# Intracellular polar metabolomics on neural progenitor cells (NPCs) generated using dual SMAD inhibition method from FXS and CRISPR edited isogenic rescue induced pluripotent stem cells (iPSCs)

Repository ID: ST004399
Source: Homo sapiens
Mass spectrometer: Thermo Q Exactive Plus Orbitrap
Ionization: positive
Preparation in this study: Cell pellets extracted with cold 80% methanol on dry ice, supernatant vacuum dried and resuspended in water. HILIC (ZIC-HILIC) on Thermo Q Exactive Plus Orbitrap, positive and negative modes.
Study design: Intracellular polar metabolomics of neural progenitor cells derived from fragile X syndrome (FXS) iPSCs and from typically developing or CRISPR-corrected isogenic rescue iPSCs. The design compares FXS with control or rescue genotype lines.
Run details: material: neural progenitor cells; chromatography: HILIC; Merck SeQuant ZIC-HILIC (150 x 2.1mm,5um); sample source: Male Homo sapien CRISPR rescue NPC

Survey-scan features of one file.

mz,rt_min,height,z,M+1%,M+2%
91.784,8.84,1.7e5,-,-,-
184.155,8.87,8.1e5,-,-,-
162.076,8.87,6.6e5,-,-,-
578.226,8.87,3.5e5,-,-,-
336.140,8.87,2.6e5,-,-,-
429.102,8.87,2.2e5,-,-,-
179.154,8.87,1.7e5,-,-,-
332.331,8.89,4.1e5,-,-,-
449.087,8.89,3.2e5,-,-,-
284.053,8.89,2.3e5,-,-,-
487.072,8.92,3.1e5,-,-,-
284.032,8.92,3.1e5,-,-,-
118.134,8.92,1.0e5,-,-,-
316.190,8.94,4.7e5,-,-,-
235.092,8.94,1.4e5,-,-,-
139.106,8.94,1.4e5,-,-,-
264.192,8.96,1.7e5,-,-,-
912.163,8.96,1.2e5,-,-,-
120.091,8.96,7.9e4,-,-,-
132.077,8.99,7.1e5,-,-,-
271.103,8.99,1.1e5,-,-,-
173.092,8.99,1.1e5,-,-,-
94.045,8.99,7.7e4,-,-,-
310.113,9.01,6.0e5,-,-,-
194.084,9.01,2.3e5,-,-,-
308.064,9.01,2.0e5,-,-,-
192.032,9.01,1.4e5,-,-,-
91.054,9.01,1.2e5,-,-,-
193.154,9.01,9.3e4,-,-,-
791.154,9.01,9.1e4,-,-,-
506.014,9.01,9.0e4,-,-,-
148.080,9.03,1.4e5,-,-,-
450.018,9.03,1.1e5,-,-,-
204.123,9.03,9.1e4,-,-,-
146.027,9.03,8.2e4,-,-,-
378.071,9.03,6.8e4,-,-,-
276.119,9.06,2.6e5,-,-,-
395.108,9.06,2.2e5,-,-,-
292.102,9.06,1.9e5,-,-,-
213.040,9.06,9.8e4,-,-,-
194.032,9.06,9.8e4,-,-,-
118.091,9.06,9.8e4,-,-,-
230.140,9.06,9.6e4,-,-,-
917.249,9.06,9.0e4,-,-,-
315.058,9.06,8.1e4,-,-,-
112.051,9.08,7.0e5,-,-,-
168.069,9.08,5.7e5,-,-,-
431.072,9.08,2.1e5,-,-,-
97.029,9.08,1.8e5,-,-,-
284.196,9.08,1.7e5,-,-,-
150.077,9.08,1.5e5,-,-,-
216.014,9.08,1.2e5,-,-,-
166.064,9.08,1.2e5,-,-,-
423.078,9.08,1.1e5,-,-,-
325.043,9.08,1.0e5,-,-,-
156.991,9.08,7.3e4,-,-,-
819.123,9.08,7.3e4,-,-,-
109.029,9.08,7.0e4,-,-,-
158.165,9.08,6.9e4,-,-,-
114.078,9.08,6.2e4,-,-,-
405.009,9.11,6.6e5,1,11,-
422.035,9.11,3.7e5,-,-,-
282.118,9.11,3.3e5,1,27,-
290.020,9.11,3.0e5,-,-,-
120.066,9.11,2.5e5,-,-,-
172.072,9.11,2.3e5,-,-,-
270.064,9.11,1.8e5,-,-,-
653.146,9.11,1.3e5,-,-,-
184.054,9.11,1.1e5,-,-,-
322.017,9.11,9.8e4,-,-,-
268.118,9.11,9.2e4,-,-,-
89.071,9.11,8.3e4,-,-,-
470.143,9.11,7.7e4,-,-,-
303.137,9.11,7.3e4,-,-,-
163.053,9.11,7.1e4,-,-,-
325.154,9.11,7.1e4,-,-,-
339.264,9.11,7.1e4,-,-,-
180.113,9.11,6.5e4,-,-,-
115.063,9.13,2.2e5,-,-,-
179.049,9.13,1.7e5,-,-,-
73.077,9.13,1.1e5,-,-,-
625.114,9.13,9.7e4,-,-,-
274.092,9.13,9.7e4,-,-,-
180.138,9.13,7.0e4,-,-,-
168.065,9.15,5.7e5,-,-,-
324.059,9.15,3.5e5,-,-,-
630.072,9.15,2.7e5,-,-,-
615.154,9.15,1.9e5,-,-,-
261.126,9.15,1.3e5,-,-,-
152.022,9.15,1.3e5,-,-,-
182.165,9.15,1.2e5,-,-,-
239.031,9.15,1.2e5,-,-,-
192.113,9.15,1.1e5,-,-,-
258.109,9.15,1.0e5,-,-,-
154.097,9.15,8.1e4,-,-,-
146.117,9.15,7.9e4,-,-,-
186.196,9.15,6.2e4,-,-,-
150.055,9.15,5.9e4,-,-,-
167.093,9.15,5.3e4,-,-,-
168.149,9.18,1.4e5,-,-,-
168.113,9.18,9.3e4,-,-,-
143.118,9.18,8.4e4,-,-,-
148.087,9.18,7.4e4,-,-,-
202.107,9.18,6.6e4,-,-,-
164.128,9.18,6.4e4,-,-,-
156.042,9.20,1.8e5,-,-,-
137.071,9.20,1.8e5,-,-,-
260.053,9.20,1.5e5,-,-,-
142.106,9.20,1.0e5,-,-,-
205.082,9.20,9.9e4,-,-,-
142.050,9.20,9.4e4,-,-,-
118.091,9.20,8.9e4,-,-,-
216.087,9.20,8.7e4,-,-,-
197.128,9.20,7.9e4,-,-,-
156.065,9.20,5.8e4,-,-,-
167.081,9.22,4.9e5,-,-,-
141.121,9.22,3.8e5,-,-,-
191.066,9.22,2.0e5,-,-,-
262.103,9.22,1.3e5,-,-,-
304.299,9.22,1.1e5,-,-,-
279.686,9.22,1.0e5,-,-,-
134.118,9.22,8.4e4,-,-,-
232.101,9.22,8.1e4,-,-,-
247.106,9.22,7.0e4,-,-,-
136.097,9.22,7.0e4,-,-,-
75.057,9.22,5.6e4,-,-,-
222.181,9.25,9.1e4,-,-,-
163.112,9.25,8.5e4,-,-,-
209.092,9.25,5.5e4,-,-,-
190.097,9.25,5.0e4,-,-,-
330.073,9.27,2.9e5,-,-,-
280.186,9.27,2.6e5,-,-,-
294.202,9.27,1.3e5,-,-,-
204.134,9.27,1.1e5,-,-,-
183.080,9.27,9.3e4,-,-,-
126.066,9.27,5.4e4,-,-,-
220.118,9.27,4.6e4,-,-,-
231.097,9.30,7.3e5,-,-,-
114.103,9.30,5.0e5,-,-,-
89.079,9.30,3.9e5,-,-,-
264.191,9.30,1.9e5,-,-,-
234.077,9.30,1.9e5,-,-,-
144.113,9.30,1.4e5,-,-,-
89.108,9.30,1.4e5,-,-,-
132.150,9.30,9.9e4,-,-,-
198.124,9.30,9.8e4,-,-,-
241.985,9.30,9.4e4,-,-,-
241.031,9.30,8.9e4,-,-,-
165.113,9.30,8.0e4,-,-,-
347.167,9.30,8.0e4,-,-,-
200.139,9.30,7.5e4,-,-,-
239.160,9.30,6.8e4,-,-,-
73.085,9.30,4.4e4,-,-,-
250.093,9.32,6.3e5,1,11,-
250.051,9.32,3.7e5,-,-,-
146.165,9.32,2.5e5,-,-,-
194.129,9.32,2.0e5,-,-,-
247.166,9.32,1.9e5,-,-,-
183.113,9.32,1.9e5,-,-,-
159.149,9.32,1.7e5,-,-,-
158.129,9.32,1.6e5,-,-,-
209.149,9.32,1.5e5,-,-,-
187.071,9.32,1.3e5,-,-,-
236.139,9.32,1.3e5,-,-,-
107.061,9.32,1.2e5,-,-,-
191.187,9.32,1.2e5,-,-,-
254.149,9.32,1.0e5,-,-,-
142.134,9.32,9.8e4,-,-,-
135.092,9.32,9.7e4,-,-,-
167.154,9.32,9.0e4,-,-,-
218.150,9.32,8.7e4,-,-,-
268.186,9.32,8.2e4,-,-,-
129.139,9.32,7.6e4,-,-,-
210.124,9.32,7.4e4,-,-,-
182.092,9.32,7.1e4,-,-,-
131.162,9.32,6.9e4,-,-,-
106.100,9.32,6.8e4,-,-,-
188.139,9.32,6.7e4,-,-,-
224.139,9.32,6.5e4,-,-,-
210.112,9.32,6.5e4,-,-,-
234.144,9.32,6.2e4,-,-,-
203.175,9.34,4.7e5,-,-,-
164.118,9.34,3.6e5,-,-,-
332.331,9.34,2.7e5,-,-,-
162.112,9.34,2.4e5,-,-,-
176.118,9.34,1.8e5,-,-,-
232.140,9.34,1.6e5,-,-,-
150.077,9.34,1.5e5,-,-,-
246.049,9.34,1.2e5,-,-,-
277.139,9.34,1.1e5,-,-,-
364.993,9.34,1.1e5,-,-,-
262.150,9.34,9.9e4,-,-,-
305.015,9.34,9.5e4,-,-,-
166.134,9.34,8.4e4,-,-,-
446.033,9.34,7.9e4,-,-,-
147.092,9.34,4.7e4,-,-,-
129.102,9.37,6.2e5,-,-,-
164.008,9.37,5.1e5,-,-,-
343.012,9.37,4.8e5,-,-,-
128.118,9.37,3.7e5,-,-,-
